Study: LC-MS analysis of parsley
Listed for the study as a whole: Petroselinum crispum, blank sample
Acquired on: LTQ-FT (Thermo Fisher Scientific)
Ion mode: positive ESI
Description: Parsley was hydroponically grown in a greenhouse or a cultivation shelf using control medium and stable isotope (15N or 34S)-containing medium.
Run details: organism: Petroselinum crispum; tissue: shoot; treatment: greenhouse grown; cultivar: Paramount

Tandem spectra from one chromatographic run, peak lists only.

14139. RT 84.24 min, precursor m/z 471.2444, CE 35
176.928  111
194.913  21
208.165  39
217.942  579
219.943  22
307.376  128
311.226  23
337.038  29
341.218  55
345.282  23
384.091  24
394.811  24
415.374  39
425.108  42
430.047  999
446.674  96
447.715  134
449.963  22
453.324  75

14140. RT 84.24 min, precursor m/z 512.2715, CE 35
157.082  120
181.145  108
200.234  67
235.140  80
238.871  60
284.830  181
295.335  76
297.997  88
303.327  132
307.177  86
309.211  101
331.193  99
332.132  82
336.214  110
341.381  129
361.290  140
369.363  102
374.194  70
381.040  80
421.449  405
425.353  324
427.445  120
439.358  123
450.302  75
455.396  115
456.370  81
459.328  93
467.667  135
470.076  124
470.987  56
471.891  221
477.191  158
481.406  503
494.389  165
495.213  999
497.103  140

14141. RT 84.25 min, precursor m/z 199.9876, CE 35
70.070  91
71.945  23
82.016  44
82.869  32
83.975  61
87.909  48
93.982  64
94.893  38
97.090  56
97.925  62
107.946  32
108.870  30
110.085  44
111.923  27
112.863  29
115.965  23
121.090  27
121.980  283
129.014  30
130.033  127
134.071  140
135.035  81
136.077  129
138.040  35
142.993  34
143.939  46
146.132  47
152.068  152
157.072  55
158.994  416
163.934  295
171.085  25
172.149  39
181.967  999

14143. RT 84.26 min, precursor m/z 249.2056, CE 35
100.978  37
114.945  241
116.876  145
173.021  999
175.003  81
191.018  29
203.149  25
231.002  150

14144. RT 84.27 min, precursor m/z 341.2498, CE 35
121.033  31
135.013  37
149.075  26
161.015  26
191.132  23
217.069  20
245.208  24
247.145  65
305.312  29
323.201  999

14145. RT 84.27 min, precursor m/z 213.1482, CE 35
167.968  23
171.982  22
181.965  999
196.020  46

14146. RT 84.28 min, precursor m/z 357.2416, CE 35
108.953  57
149.120  35
150.030  26
150.987  491
171.013  27
184.969  31
191.039  79
203.169  46
205.141  48
209.026  26
213.255  25
219.180  57
223.107  25
229.136  22
231.114  32
255.132  48
257.272  360
258.181  22
265.279  58
271.247  57
275.072  25
283.215  59
287.177  28
297.224  32
301.238  26
311.257  59
313.233  33
321.275  44
325.316  23
328.676  24
329.284  41
339.361  999
342.075  23
343.225  30

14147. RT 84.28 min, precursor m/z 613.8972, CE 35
237.093  154
267.998  167
295.348  135
325.134  225
347.354  155
349.371  147
353.251  347
365.340  281
367.323  164
375.728  149
379.855  132
381.245  307
383.241  157
410.659  130
413.295  150
427.047  146
429.431  200
437.274  163
439.410  194
464.212  131
483.219  440
509.125  440
515.306  517
519.312  198
520.484  180
525.192  491
532.630  217
535.655  630
537.519  173
553.428  167
556.970  261
578.139  291
581.804  227
585.459  178
595.496  999
596.751  666

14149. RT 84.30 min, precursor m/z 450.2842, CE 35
164.979  21
251.122  126
269.128  200
271.983  35
281.183  22
297.905  25
348.235  38
351.742  20
361.370  26
363.299  24
391.252  28
397.077  22
414.392  36
423.155  29
432.306  545
433.058  999

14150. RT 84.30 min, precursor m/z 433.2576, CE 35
134.900  42
137.074  43
147.038  71
154.841  31
165.108  29
187.011  22
191.141  27
195.075  44
215.203  262
231.810  24
233.247  295
241.169  59
251.151  844
259.111  23
269.193  534
271.074  999
275.220  47
279.097  22
281.085  25
289.169  100
291.139  32
299.052  111
305.209  31
326.927  41
328.765  79
335.125  24
345.179  33
373.311  76
387.069  67
389.318  27
397.158  32
402.104  42
405.288  25
414.301  31
415.126  672
416.151  51

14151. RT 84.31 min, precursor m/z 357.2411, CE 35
108.931  32
137.079  30
149.138  45
151.015  608
177.075  30
188.974  34
191.205  135
199.181  23
201.172  32
205.119  44
207.092  23
217.042  28
219.114  29
221.055  40
231.232  94
233.222  22
239.164  20
255.043  77
257.188  394
259.277  24
270.741  30
273.148  66
283.262  51
299.136  73
301.205  33
311.205  22
315.147  23
316.140  22
325.220  23
339.238  999

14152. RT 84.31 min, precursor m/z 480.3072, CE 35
339.365  999
462.271  102

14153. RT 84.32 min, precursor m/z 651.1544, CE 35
271.029  877
272.122  999
327.108  20
404.108  46
423.452  24
437.334  31
447.302  22
465.336  21
471.509  30
476.093  85
502.288  39
510.376  124
511.289  35
519.183  219
520.120  784
563.218  34
566.130  97
591.193  47
607.750  39
633.178  43
633.888  94

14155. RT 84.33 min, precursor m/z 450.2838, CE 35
248.987  21
249.918  27
251.258  63
269.195  138
300.313  21
336.283  27
343.971  31
361.650  38
376.330  28
392.323  86
404.364  34
414.752  32
418.232  57
432.698  999
433.408  69
441.361  22

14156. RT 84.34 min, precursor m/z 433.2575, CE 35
145.089  22
147.048  76
149.113  32
191.117  26
215.227  192
233.151  94
251.149  579
269.089  244
271.086  999
303.200  24
352.334  28
373.358  71
375.290  29
387.092  53
400.994  21
410.973  29
414.677  62
415.297  279
416.180  74

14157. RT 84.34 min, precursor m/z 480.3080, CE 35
339.372  999
462.234  50

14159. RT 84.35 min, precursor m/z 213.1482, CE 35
167.951  23
172.047  33
181.220  135
182.049  999
196.129  56

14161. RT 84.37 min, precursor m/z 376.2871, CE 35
124.840  49
153.117  43
164.965  44
169.150  49
175.028  42
181.167  29
182.861  28
191.184  29
192.210  45
210.239  65
223.071  27
231.173  37
242.003  92
267.075  54
272.162  91
274.010  31
281.103  35
284.311  72
285.133  27
294.238  129
298.312  48
302.084  29
311.095  36
312.979  70
319.030  451
320.176  800
330.080  42
330.956  110
339.780  155
341.132  150
345.020  223
349.336  52
353.302  37
358.244  999
358.994  241
367.117  62

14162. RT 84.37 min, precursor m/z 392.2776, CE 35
112.979  60
134.988  97
140.998  96
148.898  999
150.025  515
168.012  144
169.115  62
186.163  56
216.842  73
218.899  57
231.130  142
258.909  40
261.786  172
269.217  91
279.197  151
280.283  85
281.088  51
289.325  65
293.217  66
298.228  54
302.280  76
314.319  61
323.336  260
325.211  67
329.050  51
334.124  45
341.280  94
343.111  150
348.103  43
349.182  169
350.930  60
356.436  274
357.169  133
374.256  699
375.080  283
376.391  50

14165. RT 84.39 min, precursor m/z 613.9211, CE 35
191.010  120
272.948  194
285.225  256
295.296  101
297.215  175
309.280  209
326.260  105
339.253  126
354.303  113
366.290  201
369.287  332
385.278  235
399.282  190
410.027  130
423.074  122
441.121  209
443.448  284
465.154  135
469.246  125
482.539  320
483.342  544
486.294  140
492.937  121
501.604  434
509.541  108
525.208  164
546.311  112
550.720  145
553.305  597
554.354  162
563.373  160
568.466  162
577.457  198
586.375  105
595.239  999
596.260  503

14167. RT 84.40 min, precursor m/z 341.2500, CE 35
109.090  26
110.996  21
121.045  24
136.888  34
149.039  64
163.123  62
177.058  244
191.074  46
206.870  45
227.120  53
243.178  57
245.022  388
259.241  58
261.139  24
269.128  27
287.161  59
307.217  72
324.233  235
325.215  999

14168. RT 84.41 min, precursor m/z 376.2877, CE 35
130.937  60
156.025  31
164.860  29
167.999  26
172.188  66
178.159  31
182.970  65
186.812  37
205.251  120
207.132  31
218.258  78
222.186  44
229.924  47
236.171  99
249.045  79
261.707  136
264.318  105
286.198  42
288.197  36
297.176  51
298.989  78
303.018  26
305.352  54
316.175  187
317.106  71
318.952  482
320.127  911
330.117  43
330.824  54
332.117  116
340.407  192
341.156  260
345.097  51
358.199  999
359.099  272
360.070  33

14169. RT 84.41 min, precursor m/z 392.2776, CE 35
136.170  30
138.991  30
148.924  999
149.960  554
151.144  35
155.108  66
166.960  266
171.217  61
191.055  40
207.935  118
215.034  47
218.153  49
231.157  55
233.026  29
234.031  68
237.857  87
243.290  54
246.135  62
248.223  28
261.767  267
262.972  106
267.266  62
279.736  589
301.108  97
303.276  43
342.777  34
346.286  138
357.137  311
359.373  37
361.240  30
364.410  84
373.195  127
374.329  740
375.197  51
378.313  75
382.775  79

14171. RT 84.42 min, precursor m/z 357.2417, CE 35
105.935  28
151.144  483
152.087  270
192.040  163
207.263  27
216.151  20
220.124  41
222.263  39
229.260  39
230.289  29
231.048  29
242.150  30
244.075  22
246.235  48
247.190  30
256.096  103
257.217  138
258.215  340
270.102  28
272.071  76
274.043  25
276.201  27
283.283  23
284.297  53
298.255  44
300.272  26
313.367  31
322.710  57
323.390  21
340.298  999
341.265  29

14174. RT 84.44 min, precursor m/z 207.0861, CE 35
68.977  56
82.919  37
88.946  137
110.981  76
128.875  298
133.046  301
144.974  254
146.946  293
149.135  39
151.067  761
161.029  24
165.046  42
171.051  21
175.118  24
175.994  120
177.097  85
179.131  43
189.020  999
198.104  25

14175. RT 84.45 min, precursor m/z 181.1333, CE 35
110.933  111
125.007  81
135.002  81
138.018  232
138.957  999
145.016  56
148.908  20
153.093  71
163.000  184
165.120  27

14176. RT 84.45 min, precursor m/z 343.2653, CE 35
109.034  29
121.063  30
136.955  42
149.012  132
153.005  30
162.987  108
177.129  484
189.127  48
191.179  96
207.171  76
225.240  35
227.145  161
229.195  21
243.251  129
245.050  847
247.161  21
251.247  21
259.159  139
261.245  58
269.123  61
287.195  106
307.147  79
325.233  999

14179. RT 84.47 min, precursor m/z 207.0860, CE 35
68.967  58
83.027  45
88.921  163
98.971  28
107.044  24
109.118  41
110.973  86
128.947  360
132.999  514
145.041  288
146.957  260
149.100  69
151.072  834
161.003  61
162.921  28
165.139  40
165.936  41
175.072  56
176.056  154
177.061  110
179.154  79
188.998  999
190.983  21
191.998  68
198.078  28

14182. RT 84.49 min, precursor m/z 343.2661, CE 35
109.054  25
123.091  22
135.001  23
137.132  44
149.044  191
152.955  36
163.038  94
175.117  24
177.103  594
189.102  45
191.063  123
205.032  24
207.181  95
215.022  22
219.177  21
225.172  39
227.184  143
233.065  30
243.175  143
245.072  999
259.145  152
261.226  107
269.225  65
273.199  28
287.216  103
301.287  24
307.309  57
324.378  165
325.262  868

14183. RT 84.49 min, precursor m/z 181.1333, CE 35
110.942  90
125.043  92
134.987  64
137.981  258
138.967  999
145.089  37
153.076  57
162.995  186
164.946  25

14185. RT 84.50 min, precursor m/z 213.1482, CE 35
181.063  999

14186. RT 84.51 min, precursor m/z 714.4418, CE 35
224.195  64
250.147  112
256.203  97
285.346  106
286.155  104
293.117  104
295.259  85
320.114  140
368.988  64
393.032  150
445.169  76
454.070  64
455.429  72
480.465  64
499.447  285
512.469  130
517.485  999
538.641  89
540.265  121
583.978  93
602.554  72
626.134  85
626.816  92
629.485  145
633.393  108
649.082  68
661.297  255
670.233  72
671.046  269
677.892  99
678.781  105
679.435  143
682.300  111
683.277  101
696.048  314
696.732  91

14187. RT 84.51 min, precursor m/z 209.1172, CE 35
167.955  471
177.010  72
181.080  137
191.104  26
194.036  999

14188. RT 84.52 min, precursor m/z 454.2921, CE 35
247.100  77
280.174  43
291.086  70
291.856  27
313.328  537
327.309  34
338.278  38
356.337  27
363.297  32
366.447  35
380.380  42
393.270  69
394.411  48
408.219  38
413.185  31
436.089  999

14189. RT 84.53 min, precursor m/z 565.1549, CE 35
271.145  999
403.239  26
433.132  401
505.374  47
546.347  39
547.325  61

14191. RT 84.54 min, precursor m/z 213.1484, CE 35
181.027  999
195.115  27

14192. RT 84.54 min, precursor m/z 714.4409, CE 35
242.146  99
365.137  68
381.460  61
387.077  74
403.326  46
403.934  61
414.090  55
436.491  77
439.387  61
440.195  78
452.048  64
463.287  78
468.064  51
491.947  126
493.448  47
499.516  188
501.100  212
517.337  999
534.852  66
551.129  103
553.112  66
573.335  51
584.090  87
602.374  67
606.986  94
640.190  79
643.396  263
644.481  78
647.482  79
654.185  51
656.472  76
661.350  282
667.448  61
678.214  162
696.421  335
697.680  76

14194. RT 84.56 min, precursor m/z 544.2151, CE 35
191.037  234
192.992  38
199.962  43
201.143  91
203.158  89
235.013  182
241.008  999
245.224  109
246.221  39
247.045  89
255.052  44
257.201  47
268.982  226
275.027  104
281.143  45
301.122  885
307.977  48
329.236  50
347.202  43
370.760  64
388.076  65
397.294  48
410.190  67
431.250  36
444.008  40
445.114  37
456.385  50
477.167  100
484.794  80
497.571  50
507.407  36
508.180  110
509.130  90
525.339  705
526.074  170
526.695  344

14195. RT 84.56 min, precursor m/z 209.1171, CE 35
167.091  24
168.052  381
176.992  83
181.023  129
190.963  27
193.995  999

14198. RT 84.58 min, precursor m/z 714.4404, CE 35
253.240  197
276.770  137
287.251  152
289.190  169
295.868  119
353.407  139
391.097  105
396.324  252
403.446  146
413.335  278
425.254  187
439.251  104
440.887  129
442.308  145
446.960  135
453.074  124
464.220  124
499.425  130
503.665  226
505.435  114
507.307  129
518.456  999
524.993  155
531.190  100
534.424  182
553.624  292
567.626  329
569.432  130
627.987  283
643.499  160
655.606  212
661.974  587
679.931  411
681.344  159
696.300  297
697.285  850
